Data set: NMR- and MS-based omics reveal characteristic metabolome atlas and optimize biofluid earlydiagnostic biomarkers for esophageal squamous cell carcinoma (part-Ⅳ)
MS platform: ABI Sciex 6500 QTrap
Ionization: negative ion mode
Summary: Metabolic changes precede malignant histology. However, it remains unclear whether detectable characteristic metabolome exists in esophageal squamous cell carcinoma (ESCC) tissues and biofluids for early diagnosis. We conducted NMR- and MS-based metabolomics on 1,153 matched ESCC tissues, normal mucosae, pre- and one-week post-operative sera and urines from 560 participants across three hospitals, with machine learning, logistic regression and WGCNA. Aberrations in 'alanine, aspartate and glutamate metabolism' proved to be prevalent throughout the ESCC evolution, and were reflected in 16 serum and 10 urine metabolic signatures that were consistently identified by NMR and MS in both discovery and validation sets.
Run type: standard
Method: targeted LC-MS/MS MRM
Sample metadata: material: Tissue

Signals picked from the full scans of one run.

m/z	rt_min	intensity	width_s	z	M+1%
259.210	0.05	3.2e4	8	-	-
375.300	0.96	1.1e6	6	-	-
259.210	1.13	2.8e5	7	-	-
375.300	1.46	3.7e6	7	-	-
259.210	1.69	5.4e3	9	-	-
259.210	2.00	4.2e3	9	-	-
101.300	2.91	8.0e4	14	-	-
107.050	3.39	6.8e7	6	-	-
91.050	3.45	3.2e3	17	-	-
91.050	3.63	3.2e3	17	-	-
91.050	3.89	3.9e4	9	-	-
107.050	4.17	5.3e5	9	-	-
91.050	4.22	7.1e6	8	-	-
167.034	4.34	1.3e5	11	-	-
107.050	4.51	1.1e5	9	-	-
71.030	4.91	7.0e3	6	-	-
107.050	4.99	6.7e5	7	-	-
121.060	5.14	3.4e4	8	-	-
167.034	5.28	6.6e5	6	-	-
71.030	5.34	5.0e6	10	-	-
88.971	5.77	2.1e4	14	-	-
88.970	5.79	2.2e4	14	-	-
67.020	5.89	3.7e4	7	-	-
71.030	6.09	1.3e5	4	-	-
121.060	6.14	3.5e6	6	-	-
167.034	6.14	8.1e4	4	-	-
98.020	6.18	5.2e6	7	-	-
121.060	6.46	1.3e5	7	-	-
71.030	6.49	6.7e4	6	-	-
98.020	6.65	4.6e4	4	-	-
67.020	6.88	1.4e6	6	-	-
88.970	8.00	1.3e4	28	-	-
88.961	8.43	9.5e4	16	-	-
88.960	8.45	1.1e5	14	-	-
88.960	8.48	1.0e5	16	-	-
88.960	8.79	1.0e5	7	-	-
88.962	8.79	9.9e4	10	-	-
88.961	8.79	9.2e4	10	-	-
88.961	8.81	1.1e5	8	-	-
167.033	8.90	8.2e5	8	-	-
88.961	9.05	1.1e5	13	-	-
88.960	9.05	1.0e5	16	-	-
88.962	9.05	9.4e4	15	-	-
88.960	9.07	1.1e5	14	-	-
88.961	9.07	1.0e5	16	-	-
88.961	9.12	1.0e5	16	-	-
88.960	9.12	1.0e5	17	-	-
88.960	9.50	1.3e5	12	-	-
88.960	9.52	1.4e5	13	-	-
88.961	9.52	1.3e5	11	-	-
88.962	9.52	1.2e5	12	-	-
88.960	9.53	1.4e5	12	-	-
88.960	9.53	1.3e5	12	-	-
88.961	9.53	1.3e5	11	-	-
88.961	9.53	1.2e5	13	-	-
88.961	10.29	2.1e5	18	-	-
88.960	10.30	2.1e5	17	-	-
88.961	10.30	1.8e5	20	-	-
88.960	10.32	2.0e5	22	-	-
88.960	10.33	2.0e5	21	-	-
88.960	10.33	2.0e5	19	-	-
179.081	11.32	6.8e2	4	-	-
160.981	11.49	4.4e2	5	-	-
179.081	11.51	1.1e3	7	-	-
71.040	11.82	7.8e5	6	-	-
221.081	11.82	5.5e3	5	-	-
179.080	11.83	1.8e6	6	-	-
160.980	11.83	4.8e5	6	-	-
160.981	11.83	4.7e5	5	-	-
71.040	12.64	1.5e4	10	-	-
179.081	12.67	1.8e4	12	-	-
221.080	12.74	2.7e4	7	-	-
71.040	12.88	1.2e3	9	-	-
179.080	12.90	2.7e6	6	-	-
160.981	12.90	6.5e5	6	-	-
160.980	12.90	6.4e5	7	-	-
221.080	13.34	1.2e5	18	-	-
71.040	13.36	7.3e2	4	-	-
71.040	13.80	3.2e5	5	-	-
221.120	13.81	9.6e3	6	-	-
102.050	13.88	8.4e3	7	-	-
221.120	13.99	5.4e2	4	-	-
243.027	14.00	6.1e4	9	-	-
160.990	14.05	3.2e4	7	-	-
71.040	14.25	8.9e4	8	-	-
221.120	14.26	3.9e5	7	-	-
102.050	14.56	1.0e7	6	-	-
243.027	15.03	1.4e5	6	-	-
341.080	15.70	1.4e5	8	-	-
85.060	15.99	2.8e3	9	-	-
85.060	16.29	9.6e3	8	-	-
341.080	16.40	3.9e2	7	-	-
158.800	16.65	8.9e3	7	-	-
85.060	17.09	9.2e2	4	-	-
158.800	17.24	2.5e6	6	-	-
85.060	17.51	1.8e3	6	-	-
85.060	17.65	1.8e3	6	-	-
85.060	17.76	1.1e3	6	-	-
